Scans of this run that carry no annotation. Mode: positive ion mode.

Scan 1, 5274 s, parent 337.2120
strong (>30%): 319.344
medium (5-30%): 179.144 203.233 221.267 227.256 253.247 277.228 278.239 279.261 280.308 295.311 296.229 320.382
weak (<5%): 275.333

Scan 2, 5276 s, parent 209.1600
strong (>30%): 149.040 167.082 191.117
medium (5-30%): 152.182 191.993
weak (<5%): 107.131 112.006 121.070 139.150

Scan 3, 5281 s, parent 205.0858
strong (>30%): 121.144 149.073 163.107 164.077 187.162 188.223
medium (5-30%): 110.970 133.139 160.149 192.954
weak (<5%): 84.114

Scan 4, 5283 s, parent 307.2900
strong (>30%): 235.280 250.316 289.321
medium (5-30%): 153.203 247.248 251.249
weak (<5%): 166.954 179.207 192.229 225.119 248.274 265.286

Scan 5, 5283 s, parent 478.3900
strong (>30%): 322.914 419.852
medium (5-30%): 102.128 304.904 360.839 418.855
weak (<5%): 95.086 167.993 349.081 359.845 437.862

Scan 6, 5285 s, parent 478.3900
strong (>30%): 378.451 393.392 394.249 405.368 415.299 418.482 419.406 420.372 421.314 459.928 462.417 469.666
medium (5-30%): 333.412 397.441

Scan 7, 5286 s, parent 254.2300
strong (>30%): 138.169 152.158 178.171 179.225
medium (5-30%): 169.136 183.199 198.220 221.281
weak (<5%): 101.105 170.049 222.234

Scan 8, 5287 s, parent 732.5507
strong (>30%): 184.121 714.626 715.764
medium (5-30%): 184.889 477.259 496.816 547.486 647.312 648.194 672.044 672.755 673.667 674.769
weak (<5%): 688.378

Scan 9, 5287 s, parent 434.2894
strong (>30%): 98.984
medium (5-30%): 115.087 162.009 178.027 210.950 212.945 416.299 416.352 429.239 434.293
weak (<5%): 96.054 149.148 260.958

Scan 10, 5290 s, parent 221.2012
strong (>30%): 124.122 138.090 203.253
medium (5-30%): 163.164 204.234
weak (<5%): 125.019 159.967 205.122 206.798

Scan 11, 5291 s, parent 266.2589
strong (>30%): 166.191 248.216
medium (5-30%): 141.154 151.155 206.257 210.183 224.273 249.245
weak (<5%): 98.117 184.089 225.247

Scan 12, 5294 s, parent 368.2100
strong (>30%): 123.033 272.299 305.254 309.265 310.355 312.685 332.021 333.007
medium (5-30%): 208.122 220.928 271.020 288.231 289.355

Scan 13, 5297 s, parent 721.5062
strong (>30%): 184.073
medium (5-30%): 185.076
weak (<5%): 95.086 259.949 469.192 483.455 595.337

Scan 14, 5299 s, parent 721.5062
strong (>30%): 184.149 595.628 597.768 661.766 702.984 703.853 704.966
medium (5-30%): 551.519 623.811 636.412 663.193 663.926 685.784 712.606

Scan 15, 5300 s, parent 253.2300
strong (>30%): 235.299 236.254
medium (5-30%): 140.180 141.136 153.144 154.185 155.199 169.141 182.159 193.097 195.189 211.212
weak (<5%): 151.153 217.275

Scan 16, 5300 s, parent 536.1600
strong (>30%): 149.045 281.051 299.062 415.036 476.870
medium (5-30%): 167.055 221.084 223.063 320.919 344.976 359.028 417.857 451.862 503.106

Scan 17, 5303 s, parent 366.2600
strong (>30%): 154.162 306.072 348.396 349.399
medium (5-30%): 212.261 248.166 266.155 281.240 285.169 294.353 307.334 309.295 323.370 325.279

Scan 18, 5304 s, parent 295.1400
strong (>30%): 196.186 277.329
medium (5-30%): 139.174 140.112 141.123 178.211 179.129 196.969 211.199 221.244 237.286 239.055 253.189 267.329

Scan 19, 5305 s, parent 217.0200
strong (>30%): 155.055 175.953
medium (5-30%): 120.900 143.129 158.196 160.050 172.197
weak (<5%): 192.942 194.131

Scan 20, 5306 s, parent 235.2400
strong (>30%): 118.158
medium (5-30%): 153.163 193.155 217.263
weak (<5%): 179.220 218.231

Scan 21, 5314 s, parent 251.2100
strong (>30%): 139.181 233.257
medium (5-30%): 117.153 123.165 132.055 134.178 140.128 141.137 167.181 192.211 195.207 205.195 209.233
weak (<5%): 119.137

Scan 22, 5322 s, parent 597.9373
strong (>30%): 537.881 579.720 580.665 581.718
medium (5-30%): 470.883 479.521 482.363 511.446 512.761 513.442 538.618 539.657 553.546 562.856

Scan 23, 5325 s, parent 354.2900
strong (>30%): 103.122 118.142 175.151 337.396

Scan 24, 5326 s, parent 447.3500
strong (>30%): 141.119 289.317 431.277
medium (5-30%): 149.099 235.256 362.260 387.397 389.329 430.516 438.817
weak (<5%): 287.208 342.959 391.413 405.498

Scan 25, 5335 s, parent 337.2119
strong (>30%): 179.095 252.754 277.344 279.303
medium (5-30%): 125.130 137.159 193.232 206.202 210.075 251.853 256.316 293.327 294.183 324.721

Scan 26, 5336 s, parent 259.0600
strong (>30%): 162.076 162.841 200.198 202.248 217.199
medium (5-30%): 139.931 168.067 171.122 173.951 201.250 205.078 212.055 218.258 230.195

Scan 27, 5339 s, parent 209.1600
strong (>30%): 149.197 166.958 191.131
medium (5-30%): 168.072 189.803
weak (<5%): 110.143 111.144 121.068 137.874 153.143 161.046 171.086

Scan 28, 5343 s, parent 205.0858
strong (>30%): 149.064 163.106
medium (5-30%): 139.055 162.145 164.032 165.210 187.215
weak (<5%): 73.923 105.120 135.147 159.189

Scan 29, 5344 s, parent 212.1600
strong (>30%): 126.041 140.181 153.186 170.185
medium (5-30%): 103.096 126.850 136.118 141.158 176.228 179.074 184.186
weak (<5%): 59.965 99.061 168.155

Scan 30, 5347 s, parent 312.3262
strong (>30%): 227.267 254.258
medium (5-30%): 118.093 123.951 141.928 146.183 159.111 180.020 207.242 228.159 238.253 250.212 253.199 296.335

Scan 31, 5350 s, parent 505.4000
strong (>30%): 445.391 487.563
medium (5-30%): 282.981 336.133 405.479 421.450 431.400 446.351 447.338 463.662 469.661 477.526 488.493 497.127

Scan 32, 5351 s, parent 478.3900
strong (>30%): 322.914 360.839 419.853
medium (5-30%): 102.128 263.901 281.913 304.904 418.856
weak (<5%): 95.085 97.101 107.967 109.101 167.993 437.864

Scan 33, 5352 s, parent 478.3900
strong (>30%): 393.290 419.342 442.043 443.289 459.494 461.406
medium (5-30%): 360.041 361.137 394.158 417.688 419.964 433.503 436.357 462.397

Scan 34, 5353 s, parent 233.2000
strong (>30%): 173.076 176.153 215.161
medium (5-30%): 137.162 143.073 147.152 150.137 157.090 163.210 174.104 175.188 189.205 192.233 218.199

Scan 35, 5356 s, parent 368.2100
strong (>30%): 132.127
medium (5-30%): 308.338 310.333 349.683 350.434 351.365
weak (<5%): 132.856 309.352

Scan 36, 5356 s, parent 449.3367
strong (>30%): 95.086 96.084 107.977 108.020 113.015 123.117 149.021 177.050 179.028 188.028 299.884 355.229 412.843 431.438

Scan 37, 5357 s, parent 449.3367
strong (>30%): 291.240 364.318 389.366 432.430 433.320
medium (5-30%): 180.088 290.355 359.415 365.298 392.463 405.814 407.466 413.435 421.275

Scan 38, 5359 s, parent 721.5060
strong (>30%): 184.073
medium (5-30%): 185.077
weak (<5%): 146.982 184.237 189.135 195.239 236.260 344.024 399.248 425.918 469.195 595.334 597.492 702.444

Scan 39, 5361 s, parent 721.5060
strong (>30%): 184.161 595.671 662.347 663.808 703.011 703.871 704.850
medium (5-30%): 580.631 597.768 606.893 636.381 637.279 661.571 686.446

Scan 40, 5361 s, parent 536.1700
strong (>30%): 149.045 281.051 299.061 415.036 476.870
medium (5-30%): 167.055 221.084 223.063 320.919 344.976 359.028 417.857 451.862 503.107

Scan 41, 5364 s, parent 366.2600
strong (>30%): 348.339
medium (5-30%): 224.971 251.122 266.817 279.274 280.268 281.123 282.187 295.129 305.378 307.302 309.272 321.248 324.366

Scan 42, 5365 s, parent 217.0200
strong (>30%): 217.018
weak (<5%): 98.975 111.044 114.091 155.070 156.102 157.096 157.934 158.012 158.947 161.059 173.081 175.111 189.090

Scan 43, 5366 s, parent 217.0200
strong (>30%): 157.162 158.189 173.137 176.110 199.147
medium (5-30%): 117.129 129.168 143.122 147.118 159.096 160.196 189.204
weak (<5%): 141.097 214.795

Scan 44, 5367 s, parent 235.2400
strong (>30%): 132.102 138.183 178.219 193.147 217.236 218.221
medium (5-30%): 136.071 137.076 165.122 179.160 193.882 218.875
weak (<5%): 161.211 191.217

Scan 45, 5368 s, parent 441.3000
strong (>30%): 185.167 315.333 357.279 359.362 381.430 383.376 385.299 422.829 424.485
medium (5-30%): 269.324 283.352 351.388 356.368 433.162

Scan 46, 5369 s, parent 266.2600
strong (>30%): 140.177 194.232
medium (5-30%): 127.161 168.108 195.086 206.207
weak (<5%): 124.155 141.137 170.199 224.264

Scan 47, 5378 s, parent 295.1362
strong (>30%): 198.129 207.259 221.171 234.282 239.240
medium (5-30%): 83.007 163.027 164.069 267.295

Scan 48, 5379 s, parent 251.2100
strong (>30%): 154.179
medium (5-30%): 138.165 154.918 195.241
weak (<5%): 175.191 235.077

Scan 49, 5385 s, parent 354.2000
strong (>30%): 103.134 118.157 175.149 337.368

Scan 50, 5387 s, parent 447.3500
strong (>30%): 141.090 289.148 429.521 431.214
medium (5-30%): 99.123 235.230 307.311 363.112 387.347 389.285 430.367
weak (<5%): 362.199 390.403 403.332

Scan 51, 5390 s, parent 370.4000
strong (>30%): 285.093 310.360 328.849 353.352
medium (5-30%): 176.164 227.243 282.327 286.217 307.362 311.280 312.356 313.260 326.292 334.406

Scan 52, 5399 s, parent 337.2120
strong (>30%): 319.367
medium (5-30%): 167.160 179.188 193.209 249.291 253.152 279.322 291.310 295.160 301.339 320.391
weak (<5%): 195.179 221.248 281.250

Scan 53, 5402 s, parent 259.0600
strong (>30%): 185.175 200.175 217.158 229.242 241.302 242.267
medium (5-30%): 98.016 129.089 177.134 200.788 211.144 213.273 226.062 230.189

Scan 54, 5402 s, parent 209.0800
strong (>30%): 149.088 167.077 191.160
medium (5-30%): 153.090 192.129
weak (<5%): 124.150 168.199 189.907

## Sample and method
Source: Homo sapiens
Mass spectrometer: LTQ Orbitrap Velos
Material: primary human airway epithelial cells
Method: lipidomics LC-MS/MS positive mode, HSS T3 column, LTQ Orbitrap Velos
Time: 36 h
Treatment: icMERS-CoV infection
Data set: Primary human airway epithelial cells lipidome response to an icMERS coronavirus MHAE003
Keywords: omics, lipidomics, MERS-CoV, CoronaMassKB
